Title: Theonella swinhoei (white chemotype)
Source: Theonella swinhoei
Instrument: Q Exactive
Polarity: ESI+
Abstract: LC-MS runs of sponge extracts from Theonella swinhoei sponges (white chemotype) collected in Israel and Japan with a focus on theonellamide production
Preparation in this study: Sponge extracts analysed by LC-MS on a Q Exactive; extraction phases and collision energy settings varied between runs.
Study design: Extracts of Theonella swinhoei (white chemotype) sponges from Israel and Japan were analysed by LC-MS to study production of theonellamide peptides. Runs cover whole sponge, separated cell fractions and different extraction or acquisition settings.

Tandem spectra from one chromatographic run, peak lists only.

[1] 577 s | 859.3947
819.3655 = 10
841.3869 = 100
841.8869 = 98
842.3823 = 75
842.8828 = 59
843.3808 = 25
843.8682 = 13
849.3876 = 14
849.8806 = 13
850.3891 = 64
850.8895 = 64
851.3873 = 61
851.8846 = 27
852.3783 = 17

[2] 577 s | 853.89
833.4308 = 10
834.4283 = 100
834.8776 = 17
835.4128 = 52
835.8755 = 9
836.4002 = 20
837.3874 = 7
842.8859 = 3
843.3837 = 17
843.8868 = 13
844.3802 = 11
844.8754 = 6
845.3792 = 3
851.4410 = 7

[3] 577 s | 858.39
819.3611 = 10
833.3793 = 6
841.3876 = 100
841.8870 = 91
842.3851 = 64
842.8753 = 8
848.8881 = 3
849.3827 = 20
849.8840 = 19
850.3894 = 69
850.8901 = 60
851.3868 = 43
851.8788 = 13
858.3950 = 6

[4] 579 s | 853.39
817.4013 = 4
833.4274 = 99
834.4282 = 100
834.8788 = 19
835.4119 = 46
835.8748 = 8
836.3940 = 15
837.3917 = 5
843.3847 = 14
843.8835 = 13
844.3835 = 12
844.8806 = 4
845.3674 = 4
851.4377 = 82

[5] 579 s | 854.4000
834.4293 = 100
834.8785 = 29
835.4124 = 91
835.8719 = 20
836.3954 = 31
837.3873 = 12
838.3917 = 5
843.3798 = 12
843.8803 = 20
844.3804 = 15
844.8850 = 11
845.3799 = 4
852.4395 = 83
852.8902 = 4

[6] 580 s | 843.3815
826.3780 = 9
827.3708 = 87
827.8710 = 100
828.3695 = 65
828.8649 = 26
829.4401 = 22
834.3798 = 53
834.8798 = 71
835.3764 = 75
835.8733 = 39
836.3728 = 73
836.8733 = 54
837.3716 = 39
837.8771 = 19

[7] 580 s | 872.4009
833.3762 = 75
833.8720 = 34
842.3802 = 18
852.3933 = 53
853.3970 = 40
854.3990 = 17
855.4097 = 17
863.4043 = 68
863.9036 = 100
864.4027 = 64
864.8963 = 44
865.3740 = 87
870.4164 = 37
872.3966 = 18

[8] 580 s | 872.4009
833.3743 = 100
833.8745 = 88
834.3769 = 15
842.8804 = 16
854.3990 = 20
855.4055 = 35
856.4059 = 14
856.8892 = 43
863.4028 = 82
863.9017 = 73
864.3993 = 59
864.8926 = 23
865.3816 = 84
865.8771 = 62

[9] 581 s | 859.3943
819.3494 = 11
841.3856 = 100
841.8873 = 94
842.3837 = 71
842.8846 = 44
843.3707 = 24
843.8743 = 9
849.3853 = 15
849.8860 = 18
850.3893 = 63
850.8910 = 62
851.3860 = 42
851.8815 = 29
852.3795 = 16

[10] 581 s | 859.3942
819.3576 = 18
819.8585 = 12
841.3856 = 86
841.8871 = 100
842.3849 = 99
842.8829 = 56
843.3615 = 31
843.8804 = 16
850.3877 = 50
850.8932 = 65
851.3848 = 61
851.8856 = 29
852.3765 = 22
852.8743 = 14

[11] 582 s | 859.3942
819.8625 = 14
841.3856 = 57
841.8870 = 100
842.3857 = 93
842.8811 = 56
843.3894 = 28
843.8842 = 14
845.4597 = 72
850.3866 = 38
850.8888 = 55
851.3904 = 61
851.8874 = 31
852.3770 = 26
852.8733 = 13

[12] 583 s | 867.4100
801.3989 = 11
802.4058 = 13
847.4407 = 25
848.4287 = 24
848.8932 = 15
849.4020 = 100
849.8831 = 9
850.4032 = 53
851.3941 = 25
857.3972 = 11
857.8970 = 12
858.3856 = 10
865.4519 = 23
867.4124 = 85

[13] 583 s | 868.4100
803.3856 = 7
848.4351 = 16
848.8944 = 14
849.4013 = 100
849.8873 = 9
850.4044 = 60
851.3929 = 39
852.3970 = 11
857.8903 = 7
858.3925 = 11
858.8936 = 7
859.3660 = 8
866.4496 = 11
868.4142 = 48

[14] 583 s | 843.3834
787.3754 = 3
825.8586 = 4
826.3679 = 3
827.3694 = 83
827.8716 = 63
828.3619 = 15
829.3777 = 3
834.3793 = 100
834.8788 = 90
835.3765 = 76
835.8766 = 53
836.3749 = 59
836.8738 = 44
837.3740 = 8

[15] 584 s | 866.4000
801.3983 = 24
802.4016 = 13
847.4420 = 41
848.4305 = 35
848.8995 = 18
849.4012 = 100
849.8857 = 9
850.4033 = 35
856.3910 = 8
857.3948 = 17
857.8963 = 13
858.3935 = 12
858.8913 = 8
864.4433 = 9

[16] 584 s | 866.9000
801.3984 = 18
802.4025 = 14
803.3887 = 6
847.4418 = 34
848.4115 = 30
848.8942 = 16
849.4011 = 100
849.8895 = 9
850.4037 = 40
851.3889 = 8
857.3951 = 21
857.8997 = 14
858.3909 = 12
858.8943 = 7

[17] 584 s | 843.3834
819.3649 = 9
826.3831 = 8
827.3708 = 84
827.8718 = 87
828.3682 = 46
828.8689 = 12
834.3794 = 76
834.8798 = 100
835.3770 = 82
835.8763 = 57
836.3744 = 74
836.8757 = 48
837.3714 = 32
843.3834 = 16

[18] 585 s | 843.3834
826.8762 = 8
827.3688 = 100
827.8712 = 71
828.3681 = 59
828.8715 = 23
829.4375 = 17
834.3787 = 78
834.8810 = 82
835.3760 = 82
835.8754 = 48
836.3730 = 76
836.8760 = 66
837.3746 = 50
837.8735 = 15

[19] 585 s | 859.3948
841.3856 = 96
841.8865 = 100
842.3859 = 63
842.8827 = 39
843.3915 = 20
848.8935 = 16
849.3875 = 22
849.8860 = 21
850.3896 = 67
850.8918 = 64
851.3887 = 48
851.8857 = 26
852.3729 = 16
859.3906 = 15

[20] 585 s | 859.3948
841.3856 = 86
841.8873 = 100
842.3836 = 75
842.8846 = 38
843.3900 = 15
843.8746 = 11
849.3892 = 21
849.8906 = 17
850.3897 = 76
850.8912 = 72
851.3892 = 46
851.8837 = 31
852.3823 = 16
859.4005 = 13

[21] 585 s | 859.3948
819.3590 = 11
841.3854 = 91
841.8871 = 100
842.3842 = 76
842.8832 = 46
843.3903 = 26
843.8767 = 11
849.3901 = 12
849.8866 = 15
850.3906 = 63
850.8901 = 70
851.3896 = 52
851.8906 = 30
852.3817 = 20

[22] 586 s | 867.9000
802.4029 = 12
826.3643 = 8
826.8593 = 7
848.4144 = 34
848.8947 = 29
849.4009 = 100
849.8875 = 9
850.4033 = 53
851.3917 = 32
857.3934 = 18
857.8962 = 19
858.3905 = 15
858.8884 = 12
859.3790 = 9

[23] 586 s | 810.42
162.8660 = 4
241.8782 = 5
268.7563 = 5
790.3979 = 100
791.4022 = 94
792.4074 = 24
808.4116 = 97
810.4147 = 29

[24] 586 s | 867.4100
801.3986 = 13
802.3993 = 13
847.4406 = 21
848.4079 = 35
848.8963 = 26
849.4012 = 100
849.8881 = 11
850.4029 = 48
851.3934 = 26
857.3979 = 21
857.8994 = 21
858.3942 = 15
865.4484 = 19
867.4128 = 76

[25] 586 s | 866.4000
801.3990 = 22
802.4026 = 13
847.4418 = 40
848.4128 = 41
848.8944 = 27
849.4003 = 100
849.8898 = 12
850.4027 = 35
856.3914 = 7
856.8937 = 7
857.3965 = 23
857.8973 = 22
858.3948 = 15
858.8887 = 8

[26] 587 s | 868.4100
803.3942 = 8
826.8619 = 8
848.4191 = 19
848.8979 = 17
849.4008 = 100
849.8911 = 17
850.4023 = 52
851.3934 = 38
852.3969 = 11
857.3962 = 8
857.8963 = 18
858.3936 = 14
866.4537 = 12
868.4152 = 47

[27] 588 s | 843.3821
787.3755 = 6
825.3939 = 5
826.3704 = 7
826.8732 = 3
827.3693 = 72
827.8707 = 60
828.3707 = 33
834.3789 = 100
834.8800 = 89
835.3781 = 91
835.8757 = 56
836.3758 = 74
836.8746 = 49
837.3719 = 25

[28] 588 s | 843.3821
826.8654 = 8
827.3702 = 90
827.8727 = 85
828.3654 = 46
828.8702 = 22
829.4415 = 15
834.3785 = 86
834.8793 = 100
835.3781 = 93
835.8756 = 54
836.3736 = 75
836.8742 = 55
837.3746 = 34
837.8741 = 17

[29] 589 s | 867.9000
802.4020 = 9
803.3939 = 7
826.3639 = 6
826.8643 = 8
848.4089 = 31
848.8943 = 27
849.4006 = 100
849.8889 = 10
850.4020 = 45
851.3939 = 25
857.3932 = 16
857.8960 = 14
858.3916 = 18
858.8923 = 9

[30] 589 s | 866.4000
801.3973 = 28
802.4019 = 16
847.4415 = 41
848.4103 = 43
848.8935 = 31
849.4002 = 100
849.8885 = 12
850.4017 = 30
856.3922 = 10
856.8920 = 9
857.3967 = 25
857.8972 = 26
858.3928 = 16
858.8862 = 10

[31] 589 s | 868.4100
826.3647 = 8
848.4023 = 24
848.8946 = 30
849.4003 = 100
849.8909 = 15
850.4031 = 56
851.3947 = 38
852.3962 = 11
857.3933 = 12
857.8968 = 19
858.3962 = 17
858.8926 = 11
866.4526 = 11
868.4158 = 40

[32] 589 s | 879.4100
815.4220 = 2
817.3987 = 4
833.4317 = 3
859.4458 = 7
860.4469 = 12
861.4443 = 9
862.4506 = 4
863.4066 = 6
870.4120 = 6
870.9080 = 8
871.4076 = 5
871.9071 = 3
877.4519 = 100

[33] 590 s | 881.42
204.0645 = 29
801.3958 = 82
819.4095 = 91
833.3735 = 35
842.3740 = 35
863.4201 = 40
864.4144 = 24
865.3939 = 100
870.9091 = 23
871.4064 = 19
871.9067 = 20
874.3781 = 17
879.4545 = 82
881.4183 = 74

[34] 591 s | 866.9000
801.3975 = 24
802.4019 = 17
826.8661 = 7
847.4418 = 36
848.4092 = 43
848.8956 = 36
849.4000 = 100
849.8904 = 12
850.4032 = 40
856.8900 = 8
857.3959 = 27
857.8978 = 21
858.3918 = 18
858.8945 = 11

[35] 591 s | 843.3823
794.3866 = 13
827.3710 = 74
827.8712 = 70
828.3661 = 46
828.8718 = 26
829.4299 = 35
834.3782 = 58
834.8795 = 100
835.3775 = 85
835.8750 = 66
836.3715 = 66
836.8750 = 49
837.3749 = 33
837.8766 = 18

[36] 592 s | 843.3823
787.3884 = 8
827.3701 = 59
827.8727 = 58
828.3675 = 43
828.8676 = 17
829.4216 = 9
834.3788 = 95
834.8783 = 100
835.3765 = 94
835.8759 = 59
836.3745 = 71
836.8721 = 46
837.3746 = 28
837.8678 = 13

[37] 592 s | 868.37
802.4023 = 7
803.3941 = 7
848.4190 = 18
848.8950 = 23
849.4005 = 100
849.8866 = 10
850.4030 = 50
851.3954 = 31
857.3967 = 11
857.8981 = 17
858.3959 = 16
858.8922 = 10
859.3746 = 7
866.4548 = 11

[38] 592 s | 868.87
803.3952 = 6
826.3624 = 6
826.8713 = 8
848.8932 = 23
849.4010 = 100
849.8932 = 19
850.4027 = 57
850.8712 = 6
851.3932 = 43
852.3892 = 16
857.8973 = 12
858.3956 = 17
858.8934 = 10
859.3833 = 9

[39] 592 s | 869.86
826.8605 = 7
827.3633 = 8
849.3990 = 14
849.8967 = 21
850.4019 = 100
850.8747 = 16
851.3942 = 96
851.8859 = 8
852.3944 = 37
853.4055 = 21
858.8940 = 12
859.3816 = 17
863.4045 = 16
867.4080 = 9

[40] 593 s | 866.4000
801.3987 = 32
802.4017 = 20
847.4415 = 47
848.4055 = 46
848.8952 = 34
849.4001 = 100
849.8907 = 14
850.4034 = 30
856.3925 = 11
856.8923 = 9
857.3962 = 28
857.8956 = 21
858.3950 = 16
858.8928 = 10

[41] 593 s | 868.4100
802.4023 = 11
848.4020 = 20
848.8950 = 32
849.4000 = 100
849.8923 = 15
850.4031 = 55
851.3951 = 32
852.3853 = 10
857.3963 = 14
857.8987 = 23
858.3918 = 17
858.8881 = 12
866.4573 = 13
868.4153 = 41

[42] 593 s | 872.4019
833.3691 = 100
833.8696 = 65
834.3714 = 46
855.3917 = 44
855.9045 = 43
856.3994 = 49
863.3969 = 76
863.8970 = 90
864.4003 = 80
864.8964 = 50
865.3862 = 69
865.8789 = 55
866.3749 = 49
872.4002 = 35

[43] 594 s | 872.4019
833.3692 = 85
833.8718 = 100
834.3691 = 54
855.4048 = 40
855.8998 = 44
856.3975 = 49
857.3718 = 47
863.3999 = 40
863.8963 = 66
864.3977 = 74
864.8981 = 60
865.3791 = 71
865.8835 = 56
866.3779 = 52

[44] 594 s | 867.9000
802.4011 = 16
803.4005 = 8
826.3685 = 7
848.4034 = 36
848.8948 = 31
849.4004 = 100
849.8886 = 14
850.4025 = 49
851.3951 = 27
857.3965 = 18
857.8993 = 23
858.3970 = 17
858.8909 = 10
859.3808 = 8

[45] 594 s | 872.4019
833.3677 = 100
833.8705 = 95
834.3743 = 42
855.4005 = 37
855.9053 = 59
856.3961 = 56
863.3972 = 78
863.9017 = 95
864.3972 = 97
864.9035 = 53
865.3818 = 80
865.8762 = 67
866.3837 = 57
866.8762 = 37

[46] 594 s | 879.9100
801.3948 = 12
815.4113 = 28
817.4019 = 21
825.4007 = 12
860.4425 = 93
861.4445 = 74
862.4395 = 25
863.4162 = 89
870.4081 = 63
870.9090 = 61
871.4015 = 48
871.8978 = 33
872.3951 = 31
877.4510 = 100

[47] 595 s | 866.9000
801.3976 = 35
802.3994 = 24
803.4025 = 8
847.4431 = 38
848.4062 = 44
848.8939 = 34
849.3997 = 100
849.8881 = 13
850.4020 = 44
856.3931 = 8
857.3963 = 30
857.8977 = 24
858.3956 = 20
858.8965 = 12

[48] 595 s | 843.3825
787.3823 = 7
826.3762 = 6
827.3695 = 52
827.8721 = 44
828.3669 = 32
828.8710 = 14
834.3785 = 92
834.8790 = 100
835.3775 = 84
835.8754 = 51
836.3748 = 63
836.8758 = 42
837.3702 = 16
837.8841 = 7

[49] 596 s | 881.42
147.0437 = 61
204.0650 = 100
239.1019 = 38
801.3942 = 49
819.4072 = 59
833.3669 = 23
842.3740 = 21
863.4152 = 33
865.4013 = 76
871.4025 = 17
871.9042 = 18
874.3829 = 15
879.4530 = 49
881.4219 = 66

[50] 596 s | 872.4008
833.3708 = 100
833.8715 = 87
834.3710 = 49
855.4004 = 44
855.9039 = 35
856.4031 = 47
857.3703 = 55
857.8699 = 35
863.8986 = 69
864.4011 = 88
864.8992 = 63
865.3878 = 78
865.8848 = 60
866.3787 = 53

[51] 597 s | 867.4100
801.3972 = 23
802.4002 = 25
847.4410 = 19
848.4037 = 39
848.8942 = 34
849.4002 = 100
849.8904 = 13
850.4026 = 44
851.3920 = 20
857.3974 = 23
857.8982 = 25
858.3929 = 15
865.4488 = 16
867.4117 = 59

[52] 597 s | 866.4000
801.3997 = 54
802.4011 = 26
846.4646 = 14
847.4452 = 47
848.4069 = 49
848.8947 = 45
849.4000 = 100
849.8890 = 17
850.4025 = 30
856.8908 = 10
857.3980 = 35
857.8981 = 34
858.3929 = 16
858.8940 = 13

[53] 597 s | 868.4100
802.4036 = 16
848.4026 = 22
848.8969 = 32
849.4002 = 100
849.8887 = 16
850.4008 = 51
851.3931 = 35
852.3948 = 10
857.3970 = 15
857.8975 = 19
858.3967 = 18
858.8950 = 13
866.4515 = 14
868.4152 = 39

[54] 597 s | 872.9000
833.3690 = 78
833.8729 = 64
842.3751 = 25
854.4045 = 20
855.3986 = 48
855.9039 = 38
856.3976 = 44
863.3995 = 100
863.8986 = 86
864.4007 = 78
864.9034 = 61
865.3847 = 60
865.8842 = 42
872.9104 = 20

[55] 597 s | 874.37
833.3692 = 100
833.8738 = 98
834.3653 = 67
855.3990 = 51
855.8989 = 46
856.3940 = 57
857.3961 = 47
863.3962 = 47
863.9006 = 76
864.4024 = 90
864.9006 = 54
865.3805 = 74
865.8716 = 68
866.3738 = 64

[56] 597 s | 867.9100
801.3853 = 5
802.4013 = 23
803.4063 = 8
826.8632 = 4
848.4049 = 40
848.8938 = 35
849.3997 = 100
849.8936 = 16
850.4018 = 46
851.3887 = 22
857.3963 = 25
857.8959 = 25
858.3978 = 22
858.8916 = 13

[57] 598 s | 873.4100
833.3703 = 78
833.8718 = 87
834.3681 = 31
855.4013 = 49
855.8992 = 43
856.3943 = 50
856.8929 = 36
863.4005 = 93
863.8981 = 100
864.3990 = 92
864.9049 = 61
865.3856 = 72
865.8807 = 62
866.3698 = 34

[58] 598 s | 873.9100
833.3702 = 100
833.8724 = 73
834.3707 = 43
842.3763 = 37
855.4042 = 46
856.3964 = 42
863.3990 = 73
863.9014 = 82
864.4012 = 77
864.8980 = 64
865.3889 = 73
865.8770 = 50
866.3853 = 66
866.8759 = 31

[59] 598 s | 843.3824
826.8712 = 12
827.3708 = 45
827.8718 = 40
828.3679 = 32
828.8746 = 13
829.4288 = 22
834.3781 = 56
834.8791 = 100
835.3764 = 83
835.8785 = 59
836.3751 = 55
836.8741 = 34
837.3734 = 21
837.8743 = 9

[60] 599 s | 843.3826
803.4152 = 8
827.3689 = 39
827.8710 = 34
828.3681 = 29
828.8667 = 17
829.4363 = 16
834.3784 = 61
834.8792 = 100
835.3774 = 96
835.8765 = 60
836.3757 = 48
836.8754 = 31
837.3745 = 20
843.3840 = 12
